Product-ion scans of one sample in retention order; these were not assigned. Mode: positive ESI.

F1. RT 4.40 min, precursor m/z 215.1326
{89.0354, 20}
{113.9504, 100}
{123.0794, 14}
{127.0856, 14}
{128.0907, 10}
{131.0810, 37}
{131.9618, 17}
{154.9311, 9}
{154.9754, 82}
{155.0818, 10}
{155.1159, 9}
{156.0800, 10}
{173.0919, 28}
{173.1281, 89}
{174.0048, 21}
{197.0866, 8}
{197.1124, 12}
{198.1320, 38}

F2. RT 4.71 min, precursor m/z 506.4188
{88.0763, 1}
{88.1130, 62}
{116.1439, 3}
{157.1189, 1}
{265.0600, 2}
{301.1376, 2}
{321.1266, 4}
{377.1898, 9}
{433.2479, 9}
{453.2202, 1}
{471.2339, 1}
{489.2283, 1}
{489.3145, 25}
{506.4219, 100}

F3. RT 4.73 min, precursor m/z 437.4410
{88.1128, 27}
{149.0227, 24}
{150.0281, 11}
{167.0353, 5}
{217.0538, 17}
{235.0622, 4}
{261.0430, 29}
{262.1545, 3}
{279.0519, 3}
{350.3389, 5}
{377.1274, 100}
{377.1942, 4}
{378.1361, 4}
{392.2878, 31}
{395.1452, 4}
{396.2932, 4}
{420.3187, 33}
{437.4451, 25}

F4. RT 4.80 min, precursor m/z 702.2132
{207.0310, 2}
{223.0623, 7}
{266.9988, 6}
{281.0496, 9}
{297.0836, 6}
{315.0938, 2}
{341.0179, 14}
{355.0706, 34}
{371.1012, 38}
{429.0869, 26}
{445.1192, 29}
{463.1277, 2}
{503.1187, 1}
{519.1373, 3}
{579.9617, 1}
{667.1801, 10}
{685.1818, 3}
{702.2130, 100}

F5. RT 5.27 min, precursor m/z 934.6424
{415.1725, 4}
{471.2389, 5}
{527.3012, 9}
{563.2244, 2}
{581.2386, 5}
{583.3647, 2}
{619.2883, 2}
{637.2999, 8}
{639.4235, 2}
{675.3531, 4}
{693.3643, 12}
{731.4159, 8}
{749.4236, 20}
{787.4740, 2}
{805.4899, 6}
{861.5586, 2}
{899.5980, 1}
{934.6395, 100}

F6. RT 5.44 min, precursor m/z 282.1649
{123.0293, 3}
{123.0376, 3}
{139.0153, 5}
{149.0232, 42}
{150.0266, 56}
{151.0289, 100}
{152.0307, 62}
{180.9789, 15}
{181.0619, 6}
{197.0970, 5}
{207.0939, 8}
{208.0928, 15}
{219.0792, 10}
{223.1089, 6}
{240.1667, 5}
{247.1276, 4}
{265.1313, 7}
{265.1670, 3}

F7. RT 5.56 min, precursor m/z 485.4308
{59.0623, 22}
{71.0635, 1}
{132.1394, 1}
{172.9704, 1}
{301.1437, 1}
{364.9558, 1}
{365.0192, 1}
{365.1487, 1}
{383.3654, 1}
{425.2259, 1}
{425.3107, 1}
{450.3821, 1}
{468.3671, 1}
{468.3907, 1}
{485.4321, 100}

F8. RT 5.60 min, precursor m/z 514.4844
{88.1125, 61}
{113.0594, 7}
{125.0226, 2}
{171.0278, 5}
{199.0930, 3}
{219.1752, 3}
{227.0928, 3}
{236.1364, 4}
{247.1335, 6}
{301.1401, 4}
{413.2677, 37}
{441.3195, 5}
{454.3264, 2}
{479.3748, 3}
{479.3999, 3}
{497.3875, 11}
{497.4218, 7}
{514.4805, 100}

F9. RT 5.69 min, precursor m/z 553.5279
{88.1143, 5}
{102.1288, 18}
{263.1932, 8}
{313.1808, 100}
{433.1381, 4}
{477.2251, 5}
{493.3483, 5}
{495.2511, 8}
{497.2711, 6}
{536.4220, 5}
{536.4440, 4}
{553.5301, 65}

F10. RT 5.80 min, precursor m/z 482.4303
{59.0628, 19}
{89.0656, 1}
{89.1195, 2}
{132.1398, 1}
{133.0902, 1}
{195.0989, 1}
{212.0928, 1}
{212.1281, 5}
{283.1811, 5}
{328.3618, 1}
{414.2673, 2}
{441.2940, 14}
{441.3244, 2}
{441.3341, 1}
{464.3804, 3}
{465.3704, 6}
{465.3935, 2}
{482.4294, 100}

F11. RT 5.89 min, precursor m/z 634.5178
{59.0626, 10}
{88.1135, 7}
{133.0865, 4}
{177.1094, 4}
{221.1331, 3}
{247.2030, 3}
{291.2308, 10}
{335.2538, 3}
{359.2122, 3}
{485.3359, 2}
{491.2774, 2}
{491.2976, 3}
{520.3998, 7}
{572.7989, 3}
{576.4561, 3}
{599.4453, 2}
{617.4283, 50}
{634.5095, 100}

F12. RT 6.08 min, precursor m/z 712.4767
{102.1283, 6}
{165.0934, 3}
{193.1574, 10}
{221.1518, 8}
{307.1035, 3}
{307.1162, 2}
{363.1713, 18}
{411.2772, 3}
{419.2302, 7}
{419.2477, 8}
{475.2992, 36}
{565.4774, 4}
{611.3546, 4}
{639.3781, 3}
{652.3027, 3}
{695.4016, 3}
{695.4407, 46}
{712.4786, 100}

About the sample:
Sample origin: Mus musculus
Study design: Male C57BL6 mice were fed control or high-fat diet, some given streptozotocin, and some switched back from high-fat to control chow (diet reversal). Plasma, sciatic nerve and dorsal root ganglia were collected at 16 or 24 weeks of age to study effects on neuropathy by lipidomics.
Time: 24 weeks of age
Strain: C57BL/6
Material: sciatic nerve
Treatment: high-fat diet, diet reversed to control
Study: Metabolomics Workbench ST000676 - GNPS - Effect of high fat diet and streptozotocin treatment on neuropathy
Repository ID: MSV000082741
